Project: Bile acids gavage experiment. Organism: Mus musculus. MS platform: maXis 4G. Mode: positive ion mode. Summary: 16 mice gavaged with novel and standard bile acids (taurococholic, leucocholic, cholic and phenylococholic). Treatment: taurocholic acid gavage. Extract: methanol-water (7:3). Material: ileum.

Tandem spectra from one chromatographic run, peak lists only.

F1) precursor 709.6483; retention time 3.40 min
# mass/charge|Int. %
84.0862|36
102.0614|18
106.0530|25
129.1048|100
195.1142|17
213.0869|47
216.1362|19
217.0816|24
226.1177|39
240.1372|38

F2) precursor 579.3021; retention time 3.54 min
# mass/charge|Int. %
129.1017|33
187.1094|29
215.1026|29
226.1564|67
387.1481|60
458.2210|29
472.2751|100
473.2843|31
486.2191|24
525.3380|25

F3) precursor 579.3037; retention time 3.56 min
# mass/charge|Int. %
173.0578|35
187.1085|28
215.1059|30
226.1559|69
244.1304|21
272.1235|38
387.1497|73
472.2763|100
473.2736|20
486.2157|30

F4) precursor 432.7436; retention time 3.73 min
# mass/charge|Int. %
120.0884|7
123.1212|17
159.0662|12
187.1060|6
216.1235|100
217.1262|14
242.1404|10
244.1319|9
357.1693|7
430.2414|28

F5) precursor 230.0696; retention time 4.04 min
# mass/charge|Int. %
82.0661|3
105.0022|3
105.0381|100
106.0407|13
144.0896|3
149.0611|86
150.0639|15
202.2314|4

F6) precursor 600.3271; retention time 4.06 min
# mass/charge|Int. %
106.0508|11
129.1018|16
199.1072|19
201.1168|12
221.1282|100
226.1212|15
249.1187|29
277.1120|12
314.1336|13
331.1635|15

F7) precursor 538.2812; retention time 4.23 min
# mass/charge|Int. %
110.0794|8
129.1031|15
148.0059|100
150.0073|6
191.1429|7
233.1263|8
395.2542|7
483.2892|8
484.2574|9
502.2534|19

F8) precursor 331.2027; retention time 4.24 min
# mass/charge|Int. %
91.0609|14
95.0901|12
97.0147|31
121.1084|16
210.1857|63
234.1845|16
240.1837|16
268.1702|100
269.1728|19
286.1827|14

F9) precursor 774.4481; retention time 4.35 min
# mass/charge|Int. %
462.2683|29
463.2682|10
480.2749|100
481.2769|43
482.2778|17
498.2814|24
499.2885|11
500.2704|6
516.2977|13
517.3055|6

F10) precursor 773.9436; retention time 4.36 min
# mass/charge|Int. %
120.0800|11
355.2553|10
462.2639|26
480.2733|100
481.2789|22
482.2865|10
498.2857|26
499.2802|22
516.3314|10
538.2735|8

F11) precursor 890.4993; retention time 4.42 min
# mass/charge|Int. %
357.2057|14
358.2088|10
375.1678|10
375.2101|22
520.2675|11
536.2693|25
537.2831|10
538.2830|100
539.2762|20
540.2762|12

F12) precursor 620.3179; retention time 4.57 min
# mass/charge|Int. %
184.0762|17
308.0954|14
351.9601|18
393.9776|21
415.9753|14
455.9807|17
477.9937|27
540.0071|100
558.0190|36
602.0196|18

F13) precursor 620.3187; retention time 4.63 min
# mass/charge|Int. %
104.1094|13
184.0755|38
351.9560|11
413.9743|13
415.9778|17
455.9922|15
477.9884|47
540.0048|100
558.0173|24
560.2662|13

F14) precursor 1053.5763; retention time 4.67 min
# mass/charge|Int. %
462.2608|43
463.2678|14
480.2757|35
481.2796|20
498.2848|35
499.2937|18
516.2994|35
517.3047|23
538.2781|100
539.2836|24

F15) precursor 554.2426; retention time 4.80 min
# mass/charge|Int. %
148.0067|40
395.2547|26
396.2572|10
413.2661|24
484.2458|16
502.2619|21
520.2783|22
536.2369|13
538.2897|17
554.2443|100

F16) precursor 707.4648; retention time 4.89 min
# mass/charge|Int. %
257.1906|7
265.2139|6
283.2076|6
301.2167|38
302.2171|6
319.2258|10
353.2282|100
354.2325|20
377.2315|70
378.2327|17

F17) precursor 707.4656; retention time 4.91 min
# mass/charge|Int. %
129.1034|10
257.1877|11
265.2141|11
301.2167|13
319.2218|10
351.2159|9
353.2274|100
354.2328|19
377.2302|68
378.2327|13

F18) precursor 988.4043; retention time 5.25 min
# mass/charge|Int. %
120.0840|39
229.0820|29
244.0912|100
246.1058|25
319.1983|26
357.1354|66
357.1747|24
450.2328|26
470.2215|34
709.3320|30

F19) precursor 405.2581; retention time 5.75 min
# mass/charge|Int. %
105.0750|9
109.1061|11
135.0079|10
135.1198|9
155.0883|9
163.1105|23
229.1491|11
269.1360|13
345.2401|14
405.2598|100

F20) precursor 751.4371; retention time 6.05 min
# mass/charge|Int. %
101.0752|6
130.0549|5
135.0072|16
164.9978|7
184.0704|11
281.1245|6
286.1694|5
411.1423|6
437.1920|100
438.1916|34

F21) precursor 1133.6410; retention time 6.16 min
# mass/charge|Int. %
104.1097|5
209.0611|5
452.2740|10
494.3228|100
495.3220|31
516.3042|20
517.3295|6
518.3313|6
1099.5393|4

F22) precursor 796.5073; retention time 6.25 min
# mass/charge|Int. %
104.1108|57
337.2727|7
457.2297|52
458.2360|15
459.2465|5
471.1512|4
473.1967|4
516.3050|100
517.3063|38
518.3144|9

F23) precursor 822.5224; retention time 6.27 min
# mass/charge|Int. %
146.9849|9
337.2704|3
483.2453|36
484.2493|9
485.2513|2
542.3193|100
543.3230|25
544.3251|5

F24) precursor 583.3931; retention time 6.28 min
# mass/charge|Int. %
184.0742|7
185.0698|7
220.0604|8
221.0403|6
270.0063|6
285.1870|13
291.1630|6
303.1921|100
304.2015|20
305.1999|7

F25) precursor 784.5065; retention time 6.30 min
# mass/charge|Int. %
104.1102|46
184.0732|37
185.0832|8
361.2736|10
445.2290|81
446.2404|11
484.2610|7
504.3048|100
505.3068|38
542.3088|15

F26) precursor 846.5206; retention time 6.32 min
# mass/charge|Int. %
104.1128|3
146.9856|8
184.0754|4
383.2565|6
507.2460|42
508.2523|15
542.3180|5
566.3190|100
567.3235|28
568.3247|6

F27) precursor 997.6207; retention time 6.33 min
# mass/charge|Int. %
184.0751|78
460.2798|6
478.2920|18
479.2915|5
500.2740|7
520.3384|100
521.3419|21
522.2558|17
522.3456|7
524.2747|5

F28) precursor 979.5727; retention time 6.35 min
# mass/charge|Int. %
337.2722|18
361.2719|31
362.2728|7
460.2780|14
478.2911|63
479.2950|13
484.2787|16
500.2703|22
502.2907|100
503.2943|28

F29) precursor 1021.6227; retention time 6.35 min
# mass/charge|Int. %
104.1118|4
184.0747|14
483.2422|3
502.2914|5
520.3369|100
521.3410|28
522.3451|6
542.3181|22
543.3217|8
544.3381|7

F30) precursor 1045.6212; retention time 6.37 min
# mass/charge|Int. %
104.1113|4
184.0740|5
520.3370|100
521.3400|41
522.3440|12
542.3193|11
543.3237|4
544.3352|4
1041.6786|6
1042.6788|3
